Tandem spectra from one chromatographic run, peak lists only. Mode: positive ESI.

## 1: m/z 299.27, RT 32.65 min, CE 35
(100.06 100)
(253.17 4)
(280.32 7)
(281.32 22)
(282.14 37)
(283.11 24)
(286.11 18)

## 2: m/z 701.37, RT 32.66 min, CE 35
(285.13 21)
(377.16 57)
(485.15 14)
(503.35 17)
(517.10 12)
(521.36 28)
(539.19 95)
(564.18 14)
(578.23 24)
(617.46 16)
(647.36 16)
(654.68 13)
(665.52 28)
(669.25 14)
(682.60 37)
(683.44 100)
(685.52 12)
(692.06 18)

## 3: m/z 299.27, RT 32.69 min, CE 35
(100.04 100)
(253.20 5)
(271.21 4)
(280.38 8)
(281.13 27)
(282.15 49)
(283.11 33)
(284.18 4)
(286.06 27)

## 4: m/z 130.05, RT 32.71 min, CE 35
(84.02 100)

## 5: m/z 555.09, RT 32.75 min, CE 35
(271.09 10)
(393.08 4)
(403.12 100)
(404.17 25)
(419.11 21)
(420.24 4)
(429.14 88)
(430.15 25)
(481.13 5)
(537.10 34)
(538.21 7)
(555.21 21)

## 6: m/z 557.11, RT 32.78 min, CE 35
(379.10 27)
(405.17 100)
(406.24 6)
(420.18 7)
(431.19 63)
(432.15 6)
(437.14 12)
(539.19 12)

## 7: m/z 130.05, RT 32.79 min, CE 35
(84.00 100)

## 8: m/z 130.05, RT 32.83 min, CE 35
(83.96 100)

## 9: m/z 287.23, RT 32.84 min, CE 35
(86.15 12)
(111.05 6)
(130.07 9)
(132.11 22)
(161.12 6)
(182.20 14)
(189.26 6)
(199.38 6)
(200.22 23)
(213.15 5)
(227.18 15)
(228.16 9)
(229.24 75)
(231.06 32)
(241.11 24)
(259.11 8)
(269.12 100)
(287.12 21)

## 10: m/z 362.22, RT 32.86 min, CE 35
(238.16 10)
(256.21 9)
(272.15 100)
(306.05 82)

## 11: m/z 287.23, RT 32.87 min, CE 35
(86.11 10)
(111.05 10)
(132.11 21)
(152.95 5)
(165.16 5)
(173.30 4)
(182.11 12)
(187.20 5)
(199.24 6)
(200.23 21)
(227.07 8)
(229.03 68)
(231.16 28)
(241.19 22)
(243.26 6)
(258.88 5)
(269.35 100)
(287.22 17)

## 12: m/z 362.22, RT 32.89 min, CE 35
(238.13 10)
(256.14 9)
(272.15 100)
(273.16 4)
(306.00 80)
(307.17 4)

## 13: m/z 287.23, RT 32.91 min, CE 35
(86.14 16)
(111.06 7)
(130.10 10)
(132.11 25)
(165.10 7)
(182.18 13)
(199.47 8)
(200.18 28)
(213.13 6)
(227.23 13)
(228.19 9)
(229.29 67)
(231.09 25)
(241.18 31)
(245.27 7)
(259.18 12)
(269.21 100)
(287.10 33)

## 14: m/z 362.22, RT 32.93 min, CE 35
(238.18 10)
(256.08 9)
(272.10 100)
(273.19 6)
(306.03 85)
(307.16 5)

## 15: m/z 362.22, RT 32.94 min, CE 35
(238.01 5)
(239.20 9)
(257.24 6)
(272.20 42)
(273.17 100)
(305.99 35)
(307.06 94)
(345.14 16)

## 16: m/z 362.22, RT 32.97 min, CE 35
(238.15 11)
(256.16 8)
(272.12 100)
(273.16 7)
(306.05 83)
(307.00 6)

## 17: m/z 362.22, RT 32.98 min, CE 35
(237.99 5)
(239.15 9)
(257.27 9)
(272.14 29)
(273.23 100)
(305.48 5)
(306.24 29)
(307.18 79)
(327.16 4)
(345.14 15)

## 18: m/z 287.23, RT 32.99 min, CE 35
(86.14 11)
(130.09 9)
(131.62 6)
(132.26 14)
(182.05 12)
(200.09 32)
(213.06 8)
(227.12 8)
(228.32 6)
(229.30 61)
(231.05 13)
(240.76 6)
(241.37 30)
(259.15 9)
(268.68 6)
(269.32 100)
(278.06 7)
(287.02 22)

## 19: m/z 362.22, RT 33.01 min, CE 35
(238.15 10)
(256.07 9)
(272.11 100)
(273.17 4)
(306.03 81)

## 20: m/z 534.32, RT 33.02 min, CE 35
(184.16 100)
(516.33 56)

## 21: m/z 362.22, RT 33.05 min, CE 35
(238.07 10)
(256.13 10)
(272.16 100)
(273.17 7)
(306.05 76)
(307.11 6)
(343.24 7)

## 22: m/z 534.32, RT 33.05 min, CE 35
(184.13 100)
(506.28 4)
(516.31 60)

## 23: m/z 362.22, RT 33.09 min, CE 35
(238.11 9)
(256.08 9)
(272.13 100)
(273.24 6)
(305.98 69)
(307.02 8)
(343.18 11)
(344.31 4)
(345.23 5)

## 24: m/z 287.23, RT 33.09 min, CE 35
(86.09 10)
(111.11 7)
(130.16 7)
(132.17 24)
(182.24 16)
(187.08 6)
(200.14 33)
(213.11 10)
(227.25 9)
(228.33 12)
(229.29 54)
(231.14 14)
(241.25 26)
(242.10 6)
(243.27 6)
(259.09 13)
(269.22 100)
(287.19 18)

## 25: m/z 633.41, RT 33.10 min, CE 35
(197.13 7)
(221.25 15)
(286.28 19)
(287.38 9)
(317.28 10)
(343.38 5)
(377.11 9)
(407.36 6)
(408.61 7)
(409.26 40)
(425.26 5)
(471.22 6)
(484.15 8)
(541.33 48)
(597.26 15)
(601.45 7)
(615.25 100)
(624.29 7)

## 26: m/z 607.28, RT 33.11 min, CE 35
(444.19 7)
(452.12 7)
(561.22 6)
(571.18 15)
(589.13 100)

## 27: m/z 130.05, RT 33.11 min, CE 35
(84.02 100)

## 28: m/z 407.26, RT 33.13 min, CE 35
(171.27 22)
(181.12 19)
(197.14 18)
(199.27 31)
(207.11 19)
(209.17 36)
(221.14 56)
(227.22 21)
(263.24 27)
(285.13 26)
(286.25 50)
(287.32 40)
(315.28 39)
(333.19 19)
(351.31 29)
(388.57 32)
(389.33 100)
(390.34 33)

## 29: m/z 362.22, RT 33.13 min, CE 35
(238.18 8)
(256.27 14)
(272.22 100)
(306.15 67)
(344.21 10)

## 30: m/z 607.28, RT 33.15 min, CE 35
(444.24 10)
(452.14 8)
(561.27 6)
(571.29 12)
(589.15 100)

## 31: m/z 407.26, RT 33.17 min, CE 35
(145.21 25)
(157.18 27)
(165.14 30)
(171.20 33)
(180.97 33)
(195.28 25)
(199.18 49)
(209.24 40)
(221.21 70)
(227.23 31)
(263.21 26)
(285.25 30)
(286.22 64)
(287.19 59)
(315.18 37)
(351.25 38)
(389.31 100)
(390.33 30)

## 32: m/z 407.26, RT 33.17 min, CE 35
(171.22 13)
(184.22 13)
(200.19 13)
(209.17 13)
(210.15 12)
(221.25 21)
(222.22 14)
(228.18 17)
(286.32 22)
(287.35 41)
(288.29 30)
(302.17 12)
(315.30 13)
(316.35 21)
(334.19 21)
(352.22 23)
(372.26 16)
(390.26 100)

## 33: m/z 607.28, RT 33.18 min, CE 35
(444.20 8)
(452.23 8)
(561.38 6)
(571.17 10)
(589.15 100)

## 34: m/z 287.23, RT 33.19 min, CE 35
(86.10 18)
(111.15 7)
(130.09 10)
(132.10 28)
(161.08 8)
(175.18 7)
(182.10 15)
(200.07 23)
(213.25 7)
(227.24 9)
(228.30 7)
(229.17 49)
(231.18 12)
(241.14 38)
(259.18 12)
(269.33 100)
(277.94 8)
(287.15 26)

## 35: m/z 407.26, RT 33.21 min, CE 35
(157.14 20)
(165.15 23)
(171.16 23)
(181.11 19)
(195.08 19)
(199.13 37)
(207.20 24)
(209.18 30)
(221.13 56)
(227.21 28)
(263.22 25)
(286.19 55)
(287.24 50)
(315.12 49)
(333.16 26)
(351.21 32)
(389.28 100)
(390.31 37)

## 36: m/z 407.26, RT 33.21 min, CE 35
(172.26 12)
(199.18 13)
(200.17 17)
(209.23 12)
(210.26 12)
(221.20 21)
(222.21 24)
(264.10 15)
(286.33 24)
(287.29 29)
(288.33 16)
(302.17 13)
(316.19 23)
(334.34 12)
(352.25 17)
(364.26 14)
(390.33 100)
(399.10 13)

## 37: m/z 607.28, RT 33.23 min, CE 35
(444.18 6)
(452.13 8)
(561.30 7)
(571.14 12)
(589.22 100)

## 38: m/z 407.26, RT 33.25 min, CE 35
(165.06 23)
(171.20 23)
(199.18 39)
(203.31 21)
(209.14 34)
(221.16 50)
(263.22 25)
(286.25 69)
(287.21 54)
(315.25 36)
(333.21 35)
(343.21 25)
(351.16 33)
(361.07 21)
(371.21 24)
(388.48 45)
(389.30 100)
(390.28 56)

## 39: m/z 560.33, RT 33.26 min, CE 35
(542.36 100)

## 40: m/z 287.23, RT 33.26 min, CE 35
(86.14 10)
(111.14 6)
(130.10 8)
(132.20 14)
(165.04 4)
(175.15 5)
(182.20 14)
(199.98 27)
(213.30 10)
(227.06 6)
(228.15 10)
(229.32 52)
(231.07 17)
(241.25 25)
(259.20 11)
(269.23 100)
(278.29 10)
(287.08 20)

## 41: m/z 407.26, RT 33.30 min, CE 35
(157.08 12)
(171.19 15)
(181.13 17)
(195.15 12)
(199.24 34)
(207.13 20)
(209.20 23)
(221.25 32)
(227.16 14)
(263.33 14)
(286.19 37)
(287.31 29)
(315.33 28)
(323.24 12)
(333.31 23)
(351.10 30)
(361.21 13)
(389.21 100)

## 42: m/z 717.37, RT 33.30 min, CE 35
(555.38 33)
(564.22 10)
(566.17 10)
(590.46 9)
(592.18 12)
(594.05 9)
(617.21 20)
(654.72 11)
(672.17 11)
(680.16 9)
(681.11 18)
(685.21 18)
(694.69 10)
(696.17 8)
(698.70 100)
(699.41 85)
(700.31 16)
(708.36 26)

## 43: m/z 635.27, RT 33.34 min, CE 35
(414.26 25)
(472.28 7)
(480.16 9)
(498.11 21)
(589.26 11)
(607.14 7)
(617.14 100)

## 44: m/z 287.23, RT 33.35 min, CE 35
(86.09 9)
(111.10 5)
(130.06 9)
(132.15 20)
(161.18 7)
(182.19 16)
(200.20 24)
(215.23 5)
(227.18 8)
(228.24 9)
(229.21 40)
(231.13 7)
(241.28 21)
(251.21 5)
(259.35 8)
(269.21 100)
(271.26 5)
(287.13 20)

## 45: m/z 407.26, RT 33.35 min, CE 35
(171.17 17)
(199.11 20)
(209.10 26)
(221.21 40)
(227.30 18)
(263.06 16)
(271.06 13)
(285.44 18)
(286.25 35)
(287.38 26)
(301.19 15)
(305.09 13)
(315.31 34)
(333.22 20)
(351.26 21)
(371.19 14)
(388.79 18)
(389.39 100)

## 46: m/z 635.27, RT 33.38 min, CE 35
(414.25 24)
(472.33 6)
(480.25 9)
(498.22 19)
(589.44 10)
(607.34 5)
(617.18 100)

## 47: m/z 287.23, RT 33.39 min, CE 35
(86.13 9)
(130.12 6)
(132.19 15)
(161.09 5)
(173.25 4)
(182.12 10)
(200.21 13)
(213.15 6)
(227.25 8)
(228.31 5)
(229.15 27)
(231.12 6)
(241.19 19)
(259.26 8)
(269.25 100)
(287.02 18)

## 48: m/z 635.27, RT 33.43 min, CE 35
(414.19 21)
(472.23 7)
(480.17 10)
(498.10 19)
(589.24 13)
(607.22 8)
(617.21 100)

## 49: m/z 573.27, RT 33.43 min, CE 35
(421.13 8)
(447.17 5)
(541.28 100)
(555.12 5)

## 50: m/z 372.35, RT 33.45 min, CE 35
(336.44 9)
(354.39 100)
(355.37 27)

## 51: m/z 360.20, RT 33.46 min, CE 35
(228.09 9)
(229.16 31)
(270.14 9)
(304.13 100)
(342.25 4)

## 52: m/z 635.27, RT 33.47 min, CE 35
(414.28 16)
(472.29 8)
(480.20 9)
(498.31 14)
(589.37 15)
(607.25 5)
(617.15 100)

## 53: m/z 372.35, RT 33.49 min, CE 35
(314.34 4)
(336.40 8)
(354.44 100)
(355.34 27)

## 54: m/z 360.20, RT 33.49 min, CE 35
(228.19 10)
(229.09 27)
(270.15 8)
(304.07 100)
(342.30 5)

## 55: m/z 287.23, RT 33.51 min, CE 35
(86.17 15)
(129.97 6)
(132.06 21)
(161.02 11)
(182.16 13)
(187.13 8)
(189.03 8)
(200.08 31)
(223.02 10)
(225.03 26)
(227.17 6)
(228.22 11)
(229.31 35)
(231.06 10)
(241.28 28)
(251.07 7)
(269.18 100)
(287.13 18)

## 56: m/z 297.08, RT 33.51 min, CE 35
(279.12 10)
(281.06 100)

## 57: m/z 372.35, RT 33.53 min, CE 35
(259.02 5)
(314.29 10)
(319.14 4)
(326.25 4)
(336.40 8)
(337.37 4)
(353.14 5)
(354.38 100)
(355.29 38)

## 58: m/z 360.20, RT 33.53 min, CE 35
(228.14 11)
(229.09 31)
(270.28 7)
(301.19 5)
(304.17 100)
(314.98 5)
(342.14 8)
(343.06 4)

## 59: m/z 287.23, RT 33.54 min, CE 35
(86.12 24)
(125.05 24)
(130.18 11)
(132.17 33)
(161.07 18)
(182.09 19)
(187.06 18)
(200.16 29)
(213.17 10)
(222.96 32)
(224.98 69)
(227.20 12)
(228.68 13)
(229.39 35)
(231.09 12)
(241.17 38)
(269.30 100)
(287.12 30)

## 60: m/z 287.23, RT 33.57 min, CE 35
(86.08 14)
(124.97 15)
(132.22 24)
(161.11 14)
(182.19 14)
(187.12 11)
(200.11 20)
(223.03 32)
(224.94 54)
(227.18 13)
(228.21 13)
(229.20 34)
(231.10 17)
(241.18 30)
(268.16 41)
(269.17 100)
(270.17 22)
(271.03 12)

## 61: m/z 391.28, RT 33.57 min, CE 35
(148.99 100)
(167.06 29)
(259.50 5)
(260.55 16)
(278.93 36)
(298.96 13)
(355.28 7)
(372.63 6)
(373.33 19)
(374.38 5)
(382.00 5)

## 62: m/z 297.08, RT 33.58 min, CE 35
(279.26 9)
(281.07 100)

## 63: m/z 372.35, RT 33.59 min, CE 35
(336.36 7)
(354.31 100)
(355.23 5)
(356.16 5)

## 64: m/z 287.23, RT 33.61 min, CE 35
(86.16 12)
(125.07 27)
(132.16 19)
(161.10 16)
(162.93 10)
(182.22 13)
(187.08 21)
(189.11 17)
(200.19 19)
(223.09 48)
(225.00 100)
(229.19 33)
(231.17 20)
(241.10 43)
(268.22 31)
(269.17 89)
(270.13 16)
(270.93 13)

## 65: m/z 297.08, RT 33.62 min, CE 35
(279.24 10)
(281.07 100)

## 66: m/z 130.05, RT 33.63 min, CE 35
(84.01 100)

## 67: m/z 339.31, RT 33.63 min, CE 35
(210.21 46)
(252.22 11)
(280.29 100)
(321.20 31)

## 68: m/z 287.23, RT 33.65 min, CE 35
(86.15 13)
(124.97 36)
(132.14 21)
(161.06 15)
(182.15 17)
(187.05 25)
(189.11 16)
(200.26 25)
(223.03 58)
(224.21 14)
(224.99 80)
(229.20 39)
(230.28 13)
(231.15 18)
(241.18 22)
(268.17 46)
(269.24 100)
(270.20 29)

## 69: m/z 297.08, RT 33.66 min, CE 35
(269.32 4)
(279.22 9)
(281.08 100)

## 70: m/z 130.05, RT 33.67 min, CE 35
(83.97 100)

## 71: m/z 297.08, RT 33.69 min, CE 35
(255.15 4)
(279.18 9)
(281.05 100)
(282.17 13)

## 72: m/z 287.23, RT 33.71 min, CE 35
(86.18 23)
(124.98 24)
(130.08 20)
(132.10 41)
(163.09 13)
(182.25 20)
(187.02 26)
(189.11 13)
(200.22 40)
(213.15 16)
(223.00 38)
(224.93 70)
(228.04 12)
(229.18 36)
(231.21 17)
(241.14 37)
(269.21 100)
(287.25 23)

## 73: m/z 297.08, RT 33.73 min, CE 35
(279.22 9)
(281.02 100)
(282.20 14)

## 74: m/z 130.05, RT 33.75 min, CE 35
(83.98 100)

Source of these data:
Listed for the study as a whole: Physcomitrium patens, blank sample
Acquired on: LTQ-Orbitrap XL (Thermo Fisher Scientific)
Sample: organism: Physcomitrium patens; tissue: gametophore; treatment: control; strain: Gransden
Project: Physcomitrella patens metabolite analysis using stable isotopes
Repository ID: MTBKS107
